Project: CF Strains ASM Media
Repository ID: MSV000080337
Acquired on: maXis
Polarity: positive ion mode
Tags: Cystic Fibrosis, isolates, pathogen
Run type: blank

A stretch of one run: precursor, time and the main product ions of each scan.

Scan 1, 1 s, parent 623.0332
292.9223:161 393.9684:244 415.9747:261 455.9896:175 475.9909:192 477.9911:419 540.0075:853 541.0078:158 558.0151:323 623.0331:999

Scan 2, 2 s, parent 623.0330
331.9572:255 393.9722:229 413.9812:255 415.9756:305 455.9847:261 475.9959:185 477.9899:404 540.0069:890 558.0189:361 623.0333:999

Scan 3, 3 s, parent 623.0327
331.9531:228 393.9731:359 415.9736:206 455.9862:244 457.9859:219 475.9926:279 477.9914:447 540.0072:999 558.0198:374 623.0330:773

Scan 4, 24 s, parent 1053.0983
132.1014:182 175.1239:48 220.0392:121 922.0080:999 922.1127:80 923.0118:202 924.0262:81

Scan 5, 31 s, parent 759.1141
121.0666:496 138.0919:258 147.1152:77 417.0697:68 446.9056:93 527.0109:81 540.0071:70 622.0325:999 623.0336:285 624.0266:110

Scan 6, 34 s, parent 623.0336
290.9326:148 331.9539:175 393.9749:157 395.9522:154 415.9762:147 455.9896:204 477.9889:637 540.0076:825 558.0172:246 623.0296:999

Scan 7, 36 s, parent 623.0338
331.9532:221 393.9730:178 413.9773:179 415.9677:232 455.9882:249 475.9920:225 477.9895:349 540.0049:999 558.0223:355 623.0306:903

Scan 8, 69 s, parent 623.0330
269.9394:140 351.9654:227 393.9724:214 455.9853:150 475.9972:192 477.9854:286 540.0069:602 541.0241:158 559.0289:125 623.0331:999

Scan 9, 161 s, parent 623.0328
290.9257:116 393.9767:134 455.9873:185 457.9775:109 475.9950:187 477.9914:283 540.0052:999 541.0061:116 558.0209:352 623.0314:516

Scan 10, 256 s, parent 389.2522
140.1497:115 149.0225:216 149.1329:119 201.1191:115 202.1114:124 271.1771:128 274.8788:119 300.1523:132 331.2091:115 389.2536:999

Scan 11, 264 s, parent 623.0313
125.9903:169 331.9488:205 391.9800:172 393.9794:216 415.9753:211 475.9936:201 477.9920:370 540.0089:724 558.0169:338 623.0331:999

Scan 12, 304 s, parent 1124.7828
202.1268:108 522.3483:124 540.9211:130 562.9005:120 582.8785:298 583.8754:139 584.8763:999 585.8855:173 586.8768:425 587.8986:130

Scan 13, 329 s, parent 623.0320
248.9821:209 352.9491:153 393.9719:281 413.9778:152 455.9894:157 475.9953:226 477.9898:379 540.0062:867 558.0090:280 623.0297:999

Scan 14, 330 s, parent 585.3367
123.1183:222 144.0381:148 167.1619:131 216.1241:999 217.1240:135 242.1541:152 324.2173:241 371.2229:402 372.2232:160 544.9211:140

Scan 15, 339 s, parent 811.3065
188.9693:133 239.0614:119 425.1374:999 426.1385:349 427.1304:155 427.2990:119 483.5355:127 504.0971:123 551.0356:117 567.3369:111

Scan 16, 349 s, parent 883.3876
149.0892:129 453.1892:999 453.2540:143 454.1873:187 454.1934:274 455.1935:223 560.0877:136 696.9825:123 728.1819:194 777.0541:136

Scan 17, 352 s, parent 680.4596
101.0908:487 136.9326:387 169.0201:362 171.1147:356 251.0913:368 287.0397:362 387.2313:356 437.2011:543 455.3921:412 680.4694:999

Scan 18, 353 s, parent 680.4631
151.0129:192 228.9603:254 325.7259:196 430.8237:200 467.3730:207 468.6631:222 499.2041:203 592.2588:214 622.0249:345 680.4610:999

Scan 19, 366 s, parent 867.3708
437.1948:99 438.2013:42 450.7588:35 453.0591:30 453.1675:999 454.1744:235 455.1692:121 462.3284:28 488.2896:31 490.1978:28

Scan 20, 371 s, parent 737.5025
204.0843:69 303.1593:66 324.1461:157 422.3495:62 437.1943:999 438.1946:192 439.1989:92 478.4998:69 644.0184:69 737.4991:420

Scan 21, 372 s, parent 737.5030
151.1472:109 357.1519:109 436.9972:109 437.1944:999 437.2732:107 438.1993:373 439.1988:126 644.0120:148 645.0058:114 737.5008:530

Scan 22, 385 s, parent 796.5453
151.0202:565 176.0409:475 184.0773:426 234.1783:467 336.0345:508 346.1782:459 438.2076:442 737.1839:434 758.0438:426 796.5511:999

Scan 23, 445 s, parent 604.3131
104.1092:261 131.0699:190 184.0721:261 417.2552:252 435.1965:240 449.3089:178 475.3187:202 487.2772:999 521.2002:178 546.3487:569

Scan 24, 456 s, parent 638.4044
93.9928:137 159.1190:187 183.0592:117 184.0734:999 186.1435:123 205.0909:115 348.2375:160 411.2829:121 499.4041:129 638.3972:156

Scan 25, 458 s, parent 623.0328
184.0711:193 321.2426:250 353.9537:191 455.9865:443 457.9832:200 477.9928:373 540.0051:999 558.0150:254 620.4385:239 623.0344:746

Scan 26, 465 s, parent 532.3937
104.1091:401 133.0825:437 217.9608:488 255.1142:474 278.2543:394 293.1784:452 346.2413:445 429.8839:547 529.3322:379 532.3882:999

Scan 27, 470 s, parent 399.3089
94.0718:126 97.0840:145 97.0997:139 111.0544:148 112.0411:122 113.0576:122 184.0755:162 203.1143:207 343.2274:145 399.3095:999

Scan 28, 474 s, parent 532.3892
81.0686:257 146.0034:332 158.1101:271 164.0284:279 265.1712:271 431.1085:262 471.4041:271 489.2963:458 507.7411:275 532.3849:999

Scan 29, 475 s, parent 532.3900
87.0400:512 108.0853:337 164.0133:655 164.9285:356 277.1115:356 365.1990:400 382.9408:406 385.2471:381 490.2997:356 532.3925:999

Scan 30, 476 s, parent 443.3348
87.0474:118 95.0849:86 111.0838:107 144.0811:97 322.3518:82 341.3282:85 342.3315:103 423.3720:103 440.4078:92 443.3351:999

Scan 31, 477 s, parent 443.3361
128.1054:64 173.0392:105 184.0773:117 189.0978:68 213.1684:66 239.1507:80 289.9909:70 340.3262:79 341.3240:65 443.3368:999

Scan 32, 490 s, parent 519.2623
98.9813:89 158.0851:94 166.1099:100 248.1674:113 307.1054:234 363.2261:94 364.1858:121 419.2250:89 444.0821:103 519.2626:999

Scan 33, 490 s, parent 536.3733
251.0441:361 307.1099:340 363.1698:999 364.1719:252 395.3494:235 419.2360:161 441.2142:223 475.2922:184 497.2822:574 498.2836:211

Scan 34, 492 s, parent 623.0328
245.9395:275 310.9410:202 331.9471:242 351.9679:232 393.9754:547 439.4320:213 475.9960:356 540.0110:999 558.0143:849 623.0330:814

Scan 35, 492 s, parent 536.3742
251.0455:443 307.1122:297 308.1163:210 363.1730:894 365.1723:160 395.3595:137 419.2397:201 441.2126:370 497.2826:999 498.2843:533

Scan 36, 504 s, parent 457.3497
84.0797:134 95.0868:152 103.0772:143 149.0893:134 189.0459:134 215.8878:170 240.2741:141 297.2974:139 439.3469:190 457.3537:999

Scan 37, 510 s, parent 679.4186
184.0737:444 349.2771:79 353.2704:127 434.1765:113 495.2754:220 551.3315:185 552.3267:113 607.3902:121 677.4058:179 679.4184:999

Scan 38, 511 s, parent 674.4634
184.0754:730 219.1838:282 267.1234:971 323.1879:999 324.1857:339 415.1764:763 433.1863:513 471.2372:719 527.3009:533 528.3030:280

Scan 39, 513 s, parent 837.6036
125.0127:71 184.0755:999 379.2812:72 546.3052:63 562.9472:70 678.4746:79 780.5928:67 782.5635:83 791.3998:64 837.6106:129

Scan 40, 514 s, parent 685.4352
93.0719:173 129.1017:152 184.0771:152 204.0616:132 219.1183:138 262.0437:130 325.2703:136 500.7240:150 515.2036:128 685.4363:999

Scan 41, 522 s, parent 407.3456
95.0847:118 124.9997:418 149.0236:129 184.0737:610 262.2592:247 264.2700:272 329.0706:125 343.0338:139 365.3047:148 407.3424:999

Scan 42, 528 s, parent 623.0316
106.0531:198 125.9930:203 331.9568:229 475.9894:248 477.9890:307 478.9831:239 540.0089:999 541.0020:207 558.0210:553 623.0312:806

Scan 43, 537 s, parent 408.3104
124.9992:298 150.0941:511 178.1232:303 182.0873:443 184.0733:421 194.1164:330 238.1462:357 250.1769:999 264.2767:425 283.2576:393

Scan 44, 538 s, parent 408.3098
94.0239:999 95.0848:394 96.0934:455 178.1220:588 182.0830:483 184.0726:905 238.1433:361 250.1814:833 264.2714:627 285.1802:455

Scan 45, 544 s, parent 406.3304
123.1194:357 150.0859:340 182.0874:313 184.0746:999 195.0977:417 239.9934:313 264.2682:675 293.2016:329 360.3284:324 361.1714:324

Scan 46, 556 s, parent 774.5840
70.0367:83 95.0834:78 124.9995:85 184.0757:999 185.0783:105 219.1765:93 616.5098:90 633.5734:84 634.5775:90 634.6105:88

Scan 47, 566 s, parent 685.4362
91.0576:180 177.1146:180 178.1144:154 184.0775:188 212.1303:188 242.2872:190 344.1943:164 370.0041:156 657.1224:167 685.4324:999

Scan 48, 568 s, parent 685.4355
164.0819:146 175.1392:136 184.0735:230 337.2820:139 374.1690:162 416.1064:132 496.2668:186 553.3901:165 682.4542:136 685.4326:999

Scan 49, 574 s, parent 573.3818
291.0783:315 347.1397:321 368.1444:224 403.2053:999 404.2154:211 445.1923:167 459.2654:617 515.3309:260 537.3087:234 571.4196:344

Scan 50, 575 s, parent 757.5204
175.1334:237 184.0748:999 242.2868:131 244.1677:154 291.2138:126 599.5016:137 619.5224:243 661.6172:163 754.5297:179 755.4778:157

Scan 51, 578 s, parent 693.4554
96.0779:145 175.1347:141 211.0952:235 369.2097:140 505.3523:245 689.4876:130 690.4996:210 691.4545:150 691.5120:735 693.4542:999

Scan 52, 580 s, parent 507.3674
86.0986:167 102.0927:144 111.0817:144 195.1034:148 313.2706:259 335.3355:144 392.2548:151 463.3534:254 505.4608:151 507.3672:999

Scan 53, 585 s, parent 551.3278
252.2673:96 264.2687:585 265.2706:196 270.2775:57 278.2890:79 282.2796:144 283.2834:68 298.3538:54 333.2489:56 551.3276:999

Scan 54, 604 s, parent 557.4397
115.0766:126 123.1173:130 157.1267:135 237.0677:162 265.2747:128 352.3148:126 412.3677:135 470.9421:130 547.4761:128 557.4341:999

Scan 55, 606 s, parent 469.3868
86.0634:128 139.1724:130 188.0740:128 212.0900:121 256.2581:125 356.3260:121 424.3373:152 425.3206:121 467.2052:165 469.3831:999

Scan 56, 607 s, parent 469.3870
53.8969:110 109.1002:108 144.1026:134 169.1184:101 254.2702:107 272.2505:169 277.2901:119 334.9714:101 440.4076:123 469.3857:999

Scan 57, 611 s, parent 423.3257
86.0986:46 138.0915:101 156.1049:161 156.1278:45 192.0480:46 200.9982:40 202.1752:46 407.2993:94 420.7546:40 423.3280:999

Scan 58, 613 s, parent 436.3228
87.0456:79 120.9655:68 180.1396:74 182.0845:85 264.2655:69 324.7370:74 339.3629:73 380.2632:186 381.2655:79 436.3242:999

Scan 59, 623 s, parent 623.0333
291.9370:198 352.9410:176 362.3026:226 393.9709:163 455.2075:176 475.9998:230 477.9886:187 540.0071:786 558.0160:361 623.0287:999

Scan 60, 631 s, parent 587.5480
81.0685:128 84.0450:50 184.0745:50 222.1744:49 334.3820:54 543.4557:52 545.3525:90 545.4641:49 546.3637:51 587.5483:999
